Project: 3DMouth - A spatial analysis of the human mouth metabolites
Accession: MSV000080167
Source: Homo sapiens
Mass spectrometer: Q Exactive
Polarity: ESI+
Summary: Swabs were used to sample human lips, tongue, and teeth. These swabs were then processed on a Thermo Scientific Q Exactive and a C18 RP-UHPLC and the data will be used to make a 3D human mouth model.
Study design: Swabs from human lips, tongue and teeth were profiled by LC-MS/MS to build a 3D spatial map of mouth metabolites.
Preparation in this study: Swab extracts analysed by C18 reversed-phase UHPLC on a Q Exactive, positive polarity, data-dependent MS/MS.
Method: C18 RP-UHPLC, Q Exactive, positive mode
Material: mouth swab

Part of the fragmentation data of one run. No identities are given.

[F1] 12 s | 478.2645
84.9691 , 5
111.0449 , 8
155.0702 , 86
156.0750 , 8
173.0835 , 23
217.1094 , 19
265.3247 , 5
389.1855 , 9
433.2066 , 100
434.2144 , 11
478.2655 , 58

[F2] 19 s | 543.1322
112.8959 , 10
114.8934 , 4
140.9124 , 1
185.9612 , 1
196.8799 , 1
201.9337 , 11
201.9670 , 3
203.9336 , 1
212.8554 , 1
222.9892 , 1
239.9219 , 1
255.8981 , 1
543.1317 , 100

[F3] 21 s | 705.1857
112.8959 , 7
114.8947 , 4
140.9124 , 1
201.9336 , 31
201.9669 , 7
361.7451 , 1
365.1110 , 3
483.0773 , 1
527.1638 , 2
705.1836 , 100

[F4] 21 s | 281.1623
114.0915 , 45
158.1174 , 12
245.1856 , 100
246.1889 , 14

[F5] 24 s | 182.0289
90.9481 , 3
113.9638 , 22
116.9663 , 20
119.0493 , 4
123.0442 , 6
130.9818 , 18
131.9741 , 16
136.0756 , 16
141.9584 , 3
144.9973 , 12
147.0438 , 3
156.9974 , 7
158.0166 , 4
159.0129 , 100
159.9691 , 8
160.0134 , 12
161.0090 , 4
165.0543 , 6

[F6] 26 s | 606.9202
97.0296 , 4
136.0617 , 100
137.0660 , 8
138.0559 , 4
152.0571 , 8
164.0566 , 13
330.8517 , 5
464.9034 , 7
560.9128 , 16
578.9369 , 6

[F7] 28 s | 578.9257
97.0299 , 8
136.0617 , 100
137.0669 , 3
164.0587 , 8
231.0784 , 9
330.8519 , 11
407.8550 , 4
464.9026 , 7
560.9130 , 12

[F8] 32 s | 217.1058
83.0496 , 6
85.0288 , 2
89.0601 , 6
101.0600 , 6
111.0443 , 23
112.0474 , 2
127.0753 , 2
129.0546 , 13
155.0701 , 43
156.0734 , 5
173.0807 , 41
174.0841 , 5
199.0964 , 4
200.0426 , 3
217.1049 , 100

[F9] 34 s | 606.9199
136.0617 , 100
164.0588 , 13
330.8507 , 4
348.8614 , 3
464.8980 , 8
560.9135 , 19
561.9227 , 3

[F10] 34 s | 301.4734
102.0915 , 58
114.1292 , 11
123.1170 , 20
127.0401 , 4
136.0617 , 80
145.0513 , 18
148.0637 , 14
149.0722 , 3
155.0717 , 4
162.0762 , 28
164.0589 , 12
177.0640 , 33
178.0715 , 21
202.1072 , 100
203.1121 , 5
220.0848 , 4
250.8833 , 3
257.0187 , 11
268.8959 , 17
275.0249 , 26
292.8942 , 3

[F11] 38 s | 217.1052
83.0496 , 8
89.0601 , 6
101.0600 , 9
111.0442 , 29
112.0473 , 2
127.0753 , 3
129.0546 , 17
155.0701 , 56
156.0734 , 6
173.0806 , 53
174.0841 , 7
194.9435 , 4
199.0963 , 5
200.0428 , 4
217.1050 , 100

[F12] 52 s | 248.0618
84.9608 , 8
87.0451 , 4
111.0456 , 11
114.0916 , 25
115.0961 , 12
116.0981 , 3
116.9674 , 12
118.0865 , 33
129.0565 , 5
132.1036 , 3
155.0716 , 4
160.1242 , 4
165.0046 , 5
173.0818 , 4
181.0000 , 5
181.0203 , 17
182.0200 , 14
183.0130 , 100
187.0983 , 4
192.0789 , 4
192.9122 , 3
193.1241 , 4
203.0251 , 13
217.1092 , 5
221.0365 , 4
224.9306 , 3
225.0459 , 4
226.9561 , 5
237.9116 , 11
238.9210 , 3
248.0624 , 32

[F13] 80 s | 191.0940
83.0497 , 16
101.0600 , 48
102.0644 , 3
105.9644 , 9
107.9614 , 6
111.0443 , 35
116.9663 , 36
117.9675 , 3
121.0760 , 5
129.0547 , 36
130.0595 , 4
133.0662 , 7
139.9820 , 43
140.9843 , 5
141.9808 , 3
144.9626 , 4
147.0651 , 8
147.0931 , 4
149.0710 , 25
154.9691 , 7
155.0701 , 29
156.0760 , 4
163.0301 , 6
167.9769 , 78
168.9801 , 10
169.9764 , 6
173.0606 , 4
173.0807 , 100
174.0865 , 10
175.0523 , 4
175.0863 , 5

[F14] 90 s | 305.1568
233.0731 , 1
305.1566 , 100

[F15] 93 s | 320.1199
87.0452 , 29
129.0539 , 25
173.0833 , 32
188.0841 , 26
214.0615 , 100
218.2314 , 23
232.0727 , 36
261.1340 , 34
303.0992 , 38

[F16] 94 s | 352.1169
79.8789 , 6
99.0457 , 7
137.0721 , 18
240.7819 , 6
253.8777 , 6
352.1156 , 100

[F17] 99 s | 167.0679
84.9602 , 16
102.9706 , 6
116.9664 , 16
120.9809 , 5
123.0917 , 4
126.0914 , 100
127.0754 , 8
127.0950 , 3
139.9821 , 11
144.9612 , 4
149.0708 , 5
167.0679 , 5

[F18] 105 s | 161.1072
80.9455 , 4
98.9557 , 2
114.9712 , 3
115.9701 , 3
116.9663 , 25
137.9867 , 5
138.9858 , 6
139.9820 , 49
146.0837 , 3
161.1072 , 100

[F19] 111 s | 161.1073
80.9455 , 2
98.9558 , 1
114.9711 , 2
115.9702 , 2
116.9663 , 16
119.0605 , 11
133.0758 , 1
134.9739 , 1
137.9868 , 4
138.9858 , 4
139.9820 , 32
145.0394 , 1
146.0836 , 3
161.1071 , 100

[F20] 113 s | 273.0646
100.9913 , 5
119.0017 , 20
123.1169 , 3
137.0120 , 13
145.0168 , 6
163.0276 , 100
164.0311 , 5
181.0381 , 37
188.0791 , 5
214.0582 , 8
231.0854 , 4
255.0533 , 5
257.0640 , 5
273.0645 , 84

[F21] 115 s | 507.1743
163.0276 , 22
181.0381 , 8
273.0641 , 100
274.0667 , 12
291.0746 , 52
292.0780 , 6
507.1739 , 3

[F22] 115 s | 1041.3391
151.0361 , 5
279.0809 , 21
280.0890 , 3
295.0459 , 18
313.0565 , 32
335.0385 , 47
336.0479 , 5
359.0437 , 4
423.0915 , 33
424.0948 , 5
445.0737 , 19
463.0855 , 72
464.0889 , 14
467.0574 , 20
485.0683 , 12
486.0823 , 3
529.1576 , 7
551.1380 , 77
552.1416 , 15
573.0380 , 4
573.1198 , 83
574.1234 , 22
701.0533 , 4
701.1667 , 100
702.1706 , 37
703.1857 , 4
807.2285 , 22
808.2388 , 7

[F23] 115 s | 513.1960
151.0340 , 17
173.0183 , 5
257.0497 , 14
257.0987 , 12
279.0810 , 100
280.0844 , 13
385.0967 , 4

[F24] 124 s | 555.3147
145.0735 , 14
189.0633 , 6
289.1217 , 6
289.1517 , 100
290.1550 , 16

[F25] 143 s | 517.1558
273.0642 , 3
301.0591 , 100
302.0624 , 15
319.0695 , 44
320.0730 , 7

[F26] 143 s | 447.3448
87.0456 , 4
89.0605 , 6
103.0763 , 10
113.0933 , 4
149.0722 , 9
162.0533 , 4
167.1198 , 20
173.0828 , 8
187.1670 , 4
193.1001 , 6
203.0245 , 5
211.9986 , 4
217.1096 , 7
301.0593 , 100
302.0666 , 10
319.0693 , 43
320.0760 , 8
337.9269 , 7
369.1144 , 5

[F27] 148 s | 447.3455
182.1902 , 39
183.1963 , 4
203.0254 , 3
229.0421 , 4
273.0688 , 5
301.0265 , 5
301.0591 , 100
319.0695 , 50

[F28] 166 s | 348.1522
89.0602 , 4
133.0861 , 2
157.0836 , 3
175.0450 , 3
188.0793 , 18
189.0826 , 2
214.0586 , 3
232.0690 , 42
233.0721 , 6
331.1269 , 3
348.1528 , 100

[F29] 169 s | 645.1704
119.0017 , 7
137.0121 , 4
145.0171 , 4
163.0276 , 65
181.0382 , 22
191.0225 , 93
192.0259 , 5
209.0330 , 22
365.0652 , 100
366.0685 , 18
383.0757 , 23
384.0797 , 4

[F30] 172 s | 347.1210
89.0611 , 1
175.0451 , 1
303.1369 , 1
347.1210 , 100
